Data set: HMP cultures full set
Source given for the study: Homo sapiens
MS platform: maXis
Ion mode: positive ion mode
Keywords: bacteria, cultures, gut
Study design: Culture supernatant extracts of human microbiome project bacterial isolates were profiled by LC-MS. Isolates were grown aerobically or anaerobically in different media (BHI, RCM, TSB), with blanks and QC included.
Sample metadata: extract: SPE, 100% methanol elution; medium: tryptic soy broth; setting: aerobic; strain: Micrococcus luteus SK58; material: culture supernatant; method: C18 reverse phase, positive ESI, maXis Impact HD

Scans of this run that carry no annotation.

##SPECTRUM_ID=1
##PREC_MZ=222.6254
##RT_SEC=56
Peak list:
130.0452 100.0, 84.0370 43.3, 86.0883 37.7, 173.1252 37.2,
201.1215 30.3, 115.0802 19.7, 159.9652 11.1, 131.0450 11.0,
127.0811 8.2, 87.0479 8.1, 174.1305 7.8, 136.0875 7.6,
85.0213 7.3, 166.1185 7.2, 149.0300 5.6, 221.0842 5.6,
177.1103 5.4, 101.0638 5.1, 167.1234 5.1, 185.1687 5.0,
120.0551 4.7, 194.0332 4.5, 143.1054 4.1, 148.0747 4.1

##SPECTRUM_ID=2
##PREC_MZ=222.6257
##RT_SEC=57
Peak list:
130.0464 100.0, 84.0377 63.4, 159.9654 27.9, 86.0892 27.1,
173.1243 22.5, 201.1220 22.0, 136.0909 10.1, 85.0411 9.9,
177.1076 9.0, 143.1142 8.5, 86.0524 7.9, 128.1003 7.9,
134.9184 7.9, 174.1349 7.6, 117.0739 7.3, 200.9597 7.3,
221.0870 7.3, 115.0714 7.0, 120.0769 7.0, 126.0513 7.0,
147.0747 6.8, 177.1343 6.8, 90.0442 6.5, 155.0756 6.5,
188.0680 6.5, 137.1039 6.2, 102.9609 5.6, 129.0822 5.6

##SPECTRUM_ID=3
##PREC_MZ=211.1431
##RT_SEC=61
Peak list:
211.1415 100.0, 86.0900 10.6, 154.0701 7.5, 138.1214 6.8,
114.0852 3.8, 125.9805 2.5, 171.1118 2.5, 84.9521 2.4,
97.0590 2.4, 195.1246 2.3, 164.0988 2.1, 181.9430 2.1,
129.1014 2.0, 121.0884 1.9, 155.0762 1.9, 122.0922 1.8,
123.0827 1.7, 156.0749 1.7, 166.0170 1.7, 105.0266 1.6,
183.1498 1.6, 192.1041 1.5, 110.0652 1.4, 207.1227 1.4,
127.0810 1.4, 155.1456 1.3

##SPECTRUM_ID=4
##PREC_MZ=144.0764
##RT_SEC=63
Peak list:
144.0768 100.0, 99.0393 10.6, 118.0666 8.8, 130.0558 6.7,
117.0653 5.9, 127.0314 5.9, 121.9639 5.7, 116.0344 5.4,
142.0623 5.4, 131.9851 3.6

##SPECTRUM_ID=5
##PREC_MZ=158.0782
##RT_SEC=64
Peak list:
84.0370 100.0, 158.0771 39.5, 124.9989 16.3, 130.0821 6.8

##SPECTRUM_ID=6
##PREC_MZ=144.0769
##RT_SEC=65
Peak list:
144.0792 100.0, 127.0320 23.2, 117.0564 14.9, 84.9578 12.5,
86.0919 11.4, 99.0278 11.1, 138.9916 10.4, 122.0180 10.0,
91.0454 9.3, 102.9605 9.0, 121.9638 8.3, 142.0624 5.5

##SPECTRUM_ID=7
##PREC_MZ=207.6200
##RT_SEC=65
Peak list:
130.0462 100.0, 84.0373 63.5, 143.1149 51.5, 86.0887 30.1,
85.0398 18.2, 84.9529 14.0, 121.0863 14.0, 115.0818 12.0,
116.0643 9.7, 189.0731 9.7, 171.1120 9.0, 120.0761 7.5,
144.1164 7.5, 146.0681 6.9, 176.1007 6.9, 166.1206 6.7,
117.0932 6.4, 131.0642 6.4, 138.9672 5.6, 166.0913 5.4,
147.0549 5.2, 143.9915 4.7, 187.0677 4.5, 199.0995 4.3

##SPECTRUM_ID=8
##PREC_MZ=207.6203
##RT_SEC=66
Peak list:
130.0457 100.0, 84.0370 47.7, 86.0895 35.5, 143.1155 34.6,
115.0825 19.5, 199.1085 10.0, 171.1050 8.6, 145.0794 6.3,
102.0476 5.6, 147.0732 5.6, 144.1224 5.4, 143.0976 5.3,
197.1345 5.0, 131.0506 4.4, 198.1246 4.3, 166.1225 4.2,
166.0071 4.1

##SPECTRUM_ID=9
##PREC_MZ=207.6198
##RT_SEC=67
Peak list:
130.0458 100.0, 84.0370 98.7, 143.1137 54.6, 86.0900 43.7,
115.0819 28.4, 147.0722 15.7, 166.1204 10.6, 102.0491 10.2,
171.1060 9.2, 162.1029 7.5, 87.0919 7.4, 143.0685 5.9,
149.0580 5.7, 189.0651 5.7, 132.0509 5.0, 75.0478 4.7,
131.0438 4.6, 194.1166 4.6, 85.0428 4.2

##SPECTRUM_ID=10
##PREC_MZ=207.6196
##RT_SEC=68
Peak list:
130.0459 100.0, 143.1145 66.5, 84.0371 64.5, 86.0897 45.7,
115.0833 29.1, 171.1103 27.6, 199.1064 18.6, 176.0999 16.0,
116.0639 12.9, 101.0641 12.0, 141.1007 11.4, 147.0758 11.4,
162.1135 9.5, 189.0840 9.2, 198.1206 7.1, 119.0640 6.1,
190.0670 5.9, 79.9738 5.2, 98.0527 5.1, 102.0446 5.1,
175.0249 5.1, 138.1213 4.9, 116.0818 4.6, 121.0845 4.6,
144.0780 4.6, 102.0668 4.2, 158.0446 4.2, 160.0970 4.2

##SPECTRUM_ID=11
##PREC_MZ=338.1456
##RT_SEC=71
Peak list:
102.0501 100.0, 84.0382 90.7, 148.0564 90.1, 130.0456 74.2,
245.0759 51.4, 227.0674 45.0, 217.0812 39.0, 199.0721 33.3,
181.0554 32.4, 235.0911 29.7, 157.0927 26.9, 298.1516 13.7,
187.1084 13.5, 326.1290 13.2, 244.1243 12.4, 119.0453 11.0,
136.0679 11.0, 167.1267 11.0, 314.1458 11.0, 215.1239 10.7,
331.1143 10.7, 170.0452 10.2, 299.1493 10.2, 182.0492 9.6,
242.1069 9.6, 316.1722 9.6, 185.0900 9.1, 235.9710 9.1

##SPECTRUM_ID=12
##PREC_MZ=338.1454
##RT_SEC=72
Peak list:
148.0572 100.0, 102.0477 89.9, 84.0373 80.3, 245.0771 64.8,
130.0435 38.1, 217.0826 35.2, 136.0736 34.3, 193.0908 32.6,
280.1281 28.9, 199.0722 28.4, 153.0627 24.7, 227.0629 24.3,
197.0839 20.5, 314.1402 20.5, 205.1115 18.4, 167.0740 18.0,
185.0904 18.0, 248.7298 17.2, 298.1177 17.2, 175.0879 16.7,
203.1024 16.7, 279.0657 16.3, 88.0357 15.5, 281.1504 15.5,
85.0421 15.1, 158.1054 15.1, 170.0697 14.6, 181.0629 14.6

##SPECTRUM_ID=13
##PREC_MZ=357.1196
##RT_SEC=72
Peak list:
86.0891 100.0, 348.1211 43.6, 227.1830 22.6, 215.1341 17.5,
199.1807 17.1, 325.1185 16.7, 144.0844 15.8, 247.1289 15.8,
340.1216 15.4, 321.1716 15.0, 298.1111 14.1, 144.0274 13.7,
157.0567 13.7, 339.1297 13.7, 350.2896 13.7, 125.0609 12.4,
231.1110 12.4, 265.0597 12.4, 272.0838 12.4, 126.0805 12.0,
137.0592 12.0, 256.1668 12.0, 109.0733 11.5, 147.0733 11.1,
171.0579 11.1, 306.1031 11.1, 349.1269 11.1, 210.1532 10.7

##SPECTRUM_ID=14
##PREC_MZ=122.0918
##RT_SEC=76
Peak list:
105.0642 100.0, 122.0945 11.7, 79.0484 9.3, 104.0579 5.5,
91.0463 5.1, 103.0514 4.2

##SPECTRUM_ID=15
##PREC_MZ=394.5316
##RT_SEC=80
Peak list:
219.1470 100.0, 102.0488 74.6, 110.0630 69.4, 295.1269 69.4,
148.0560 64.8, 120.0790 59.7, 223.1527 59.7, 86.0903 46.8,
376.1846 43.5, 130.0475 42.6, 84.0378 39.8, 129.0943 35.6,
329.0837 28.7, 218.1318 23.6, 197.1255 22.7, 247.1335 22.2,
235.1012 21.8, 121.0760 21.3, 178.1310 21.3, 206.1267 19.4,
225.1222 19.0, 296.1342 18.1, 251.1516 17.6, 81.0378 16.7,
166.0590 16.7, 237.0877 16.7, 224.1625 16.2, 210.0918 15.7

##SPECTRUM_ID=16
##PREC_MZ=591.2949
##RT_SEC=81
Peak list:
591.2939 100.0, 223.1524 27.9, 332.1435 19.3, 110.0664 16.1,
251.1474 10.0, 582.2902 9.6, 518.2740 9.4, 244.0908 9.0,
589.2783 7.4, 240.1400 6.2, 111.0639 5.3, 219.0764 5.1,
102.0472 4.9, 179.1349 4.9, 588.7996 4.8, 230.1207 4.5,
244.1259 4.3, 264.0915 4.3, 465.5648 4.3, 448.1107 4.2,
237.0513 4.0, 379.2126 4.0, 432.0115 3.9, 510.7167 3.9,
413.1728 3.8, 415.0843 3.8, 424.1787 3.8, 474.7502 3.8

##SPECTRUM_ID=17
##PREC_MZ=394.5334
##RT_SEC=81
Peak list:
110.0659 100.0, 148.0584 72.8, 376.1901 72.8, 130.0439 72.5,
102.0488 68.7, 251.1516 64.2, 223.1558 48.8, 84.0375 45.8,
367.1815 24.0, 84.0730 23.4, 170.0587 22.5, 109.0700 22.2,
136.0712 21.0, 244.1277 20.1, 382.8613 20.1, 217.0944 19.5,
178.1270 18.9, 246.1474 18.6, 159.0977 18.0, 185.0893 16.9,
274.8203 16.9, 302.1699 15.4, 376.6867 15.4, 292.1050 14.8,
235.0837 14.5, 309.6706 14.5, 138.1270 13.6, 240.1404 13.6

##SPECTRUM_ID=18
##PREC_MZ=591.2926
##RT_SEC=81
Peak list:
591.2902 100.0, 332.1466 32.3, 178.1374 17.9, 110.0657 12.3,
251.1516 9.6, 235.0976 9.5, 223.1526 8.1, 361.2024 6.9,
457.2288 6.7, 239.1484 6.6, 354.2053 6.6, 411.7310 6.6,
424.7287 6.5, 138.0624 6.3, 187.1067 5.8, 148.0555 5.5,
547.2476 5.3, 379.1917 5.2, 242.1550 5.1, 517.7689 5.1,
95.0614 5.0, 474.2519 5.0, 474.7579 5.0, 361.1700 4.6,
582.2887 4.6, 364.1394 4.5, 129.1056 4.3, 333.1483 4.3

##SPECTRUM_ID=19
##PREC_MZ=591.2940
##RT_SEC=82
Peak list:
591.2969 100.0, 332.1472 42.9, 110.0655 28.5, 223.1543 21.8,
178.1266 13.9, 251.1590 12.9, 129.0978 10.8, 333.1476 8.2,
138.0681 7.9, 240.1352 7.1, 425.7288 6.3, 474.2438 6.3,
239.1473 5.4, 526.7792 5.4, 86.0885 5.1, 116.0671 5.1,
185.0917 5.0, 426.2297 4.8, 559.2953 4.8, 157.0880 4.6,
241.1465 4.6, 425.2167 4.5, 206.1273 4.3, 242.1534 4.3,
517.7732 4.2, 201.1212 4.0, 215.1427 4.0, 225.1281 4.0

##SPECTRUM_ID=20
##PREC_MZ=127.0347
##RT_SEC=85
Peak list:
127.0345 100.0, 109.0268 21.3, 113.9590 14.3, 84.9504 13.6,
120.9962 9.1

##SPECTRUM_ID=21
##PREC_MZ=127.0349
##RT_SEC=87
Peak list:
127.0340 100.0, 84.9545 22.1, 113.9538 9.0, 100.9799 8.2,
102.9505 8.2, 84.0083 7.5, 99.0439 5.1, 109.0171 4.9

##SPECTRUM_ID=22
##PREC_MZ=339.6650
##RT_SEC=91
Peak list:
235.0842 100.0, 304.0997 83.0, 322.1141 82.6, 244.1307 74.9,
147.0704 66.9, 190.0598 51.5, 227.1004 44.0, 315.0640 43.1,
189.0750 30.5, 86.0910 25.4, 110.0669 24.4, 120.0747 20.9,
165.0786 20.9, 217.0688 17.7, 238.1035 17.7, 130.0434 17.4,
245.1288 15.8, 197.1205 14.1, 115.0829 13.8, 215.0900 12.9,
304.1381 12.9, 317.1043 12.9, 316.0651 12.5, 194.0712 11.6,
87.0977 11.3, 236.0926 11.3, 204.1522 10.9, 251.0878 10.9

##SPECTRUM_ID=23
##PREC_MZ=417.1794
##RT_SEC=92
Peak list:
417.1813 100.0, 284.1400 94.6, 159.0888 85.9, 256.1457 68.8,
320.1251 58.2, 125.0653 47.1, 303.0987 32.2, 415.2598 23.2,
316.1877 19.3, 285.1421 18.4, 170.0546 16.2, 132.0775 15.7,
144.0773 15.0, 142.0602 12.5, 183.1453 12.2, 211.1423 9.6,
257.1394 8.7, 86.0899 8.6, 160.0964 7.2, 117.0523 6.7,
185.1640 6.4, 219.1072 6.0, 247.1266 5.5, 304.1013 5.4,
321.1316 5.1, 169.1331 5.0, 115.0463 4.9, 197.1260 4.8

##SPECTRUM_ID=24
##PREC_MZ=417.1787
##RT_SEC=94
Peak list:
417.1811 100.0, 320.1253 75.8, 159.0871 73.5, 256.1446 69.9,
303.0953 62.3, 415.2560 59.5, 284.1406 49.6, 316.1861 45.1,
125.0675 40.0, 219.1100 38.1, 144.0764 34.3, 130.0625 32.8,
197.1280 25.0, 237.1213 21.0, 211.1410 18.9, 132.0744 17.2,
310.2108 16.7, 285.1365 16.1, 199.1857 15.0, 183.1467 14.2,
170.0590 13.6, 399.1709 11.9, 317.1918 11.4, 86.0886 11.0,
131.0622 10.4, 298.1880 10.4, 118.0639 10.0, 321.1314 9.5

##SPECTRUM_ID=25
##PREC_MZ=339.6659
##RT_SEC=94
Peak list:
315.0669 100.0, 235.0806 60.7, 304.1024 33.9, 217.0715 31.1,
227.1016 26.6, 190.0581 25.9, 244.1304 22.7, 267.0388 17.8,
147.0747 16.1, 317.1049 15.6, 165.0745 14.3, 84.0311 13.8,
84.0709 13.5, 322.1053 13.5, 195.1164 11.9, 130.0432 11.0,
305.1112 11.0, 184.9986 10.3, 269.0569 10.3, 243.0137 10.0,
316.0606 10.0, 323.1255 9.8, 246.1334 9.6, 287.0587 9.6,
180.0827 8.9, 189.0747 8.6, 257.0670 8.4, 297.0454 8.4

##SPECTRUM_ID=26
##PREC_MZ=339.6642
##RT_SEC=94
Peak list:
315.0633 100.0, 235.0772 36.6, 244.1312 26.4, 304.1073 19.6,
271.0786 14.6, 245.0201 13.0, 297.0539 13.0, 322.1146 12.2,
172.0096 12.0, 317.1047 12.0, 147.0719 10.6, 317.0742 10.6,
294.1172 9.4, 244.1619 8.2, 316.0722 7.6, 190.0632 6.8,
272.0798 6.6, 311.1610 6.2, 253.0581 6.0, 287.0698 6.0,
159.1107 5.8, 161.0683 5.8, 255.0930 5.8, 303.0735 5.8,
142.9507 5.6, 243.0137 5.6, 257.9953 5.6, 271.0456 5.6

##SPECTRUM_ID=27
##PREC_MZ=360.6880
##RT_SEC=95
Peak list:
360.6921 100.0, 116.0646 95.8, 110.0671 44.8, 129.0980 40.6,
86.0902 29.2, 199.1794 27.9, 84.0388 19.5, 289.1674 15.4,
84.0733 14.8, 299.0859 14.1, 111.0710 13.8, 209.0857 13.5,
88.0303 13.3, 222.1389 12.8, 288.9764 12.8, 235.1191 12.2,
270.1830 12.2, 246.1408 12.0, 251.1572 11.5, 213.1283 10.9,
227.1758 10.7, 198.1625 9.1, 317.1190 9.1, 327.1729 9.1,
190.1279 8.9, 319.1440 8.9, 221.0299 8.1, 256.1386 8.1

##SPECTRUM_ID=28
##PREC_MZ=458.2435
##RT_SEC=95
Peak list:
203.1005 100.0, 217.1149 97.5, 86.0898 81.2, 84.0739 48.1,
129.0991 36.6, 360.6905 36.3, 244.1243 34.4, 84.0376 27.2,
356.1973 22.8, 456.3192 22.8, 341.2553 21.3, 392.2090 19.4,
361.6849 18.1, 372.1842 17.2, 218.1204 16.2, 101.1057 15.6,
197.1689 15.6, 261.1192 14.7, 137.0625 14.4, 185.1618 14.4,
343.1959 14.4, 351.1764 13.7, 156.9861 13.4, 225.1237 13.1,
206.0897 12.8, 309.1860 12.5, 373.2249 12.2, 341.3450 11.9

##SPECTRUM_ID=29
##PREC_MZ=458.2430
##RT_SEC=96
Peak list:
203.0989 100.0, 86.0912 45.8, 244.1274 45.4, 217.1186 42.6,
129.0961 25.9, 197.1606 22.4, 229.1552 22.1, 456.3147 20.2,
131.1133 19.2, 341.2515 18.0, 84.0368 15.5, 239.1503 15.5,
183.1443 14.2, 84.0755 13.9, 213.1547 13.2, 320.7057 12.3,
294.1798 12.0, 403.1897 12.0, 427.2074 12.0, 209.0547 11.7,
257.1595 11.7, 391.7206 11.7, 286.1188 11.0, 358.1697 11.0,
215.1423 10.7, 240.1400 10.4, 192.0304 9.8, 246.1741 9.8

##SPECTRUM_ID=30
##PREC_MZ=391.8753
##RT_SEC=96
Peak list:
244.1281 100.0, 84.0740 83.8, 86.0924 40.0, 129.0962 37.7,
197.1235 30.4, 217.1194 29.2, 199.1053 21.9, 257.1805 20.8,
310.8383 19.6, 364.2039 19.6, 226.0886 18.5, 313.1313 17.3,
130.0959 16.9, 386.1936 16.9, 210.0527 15.0, 246.1157 15.0,
153.0296 14.6, 245.1202 14.2, 171.1066 13.8, 188.1437 13.8,
340.6862 13.8, 344.7004 13.5, 147.0697 13.1, 170.0127 13.1,
170.0425 13.1, 218.1260 13.1, 230.1392 13.1, 358.1990 12.7
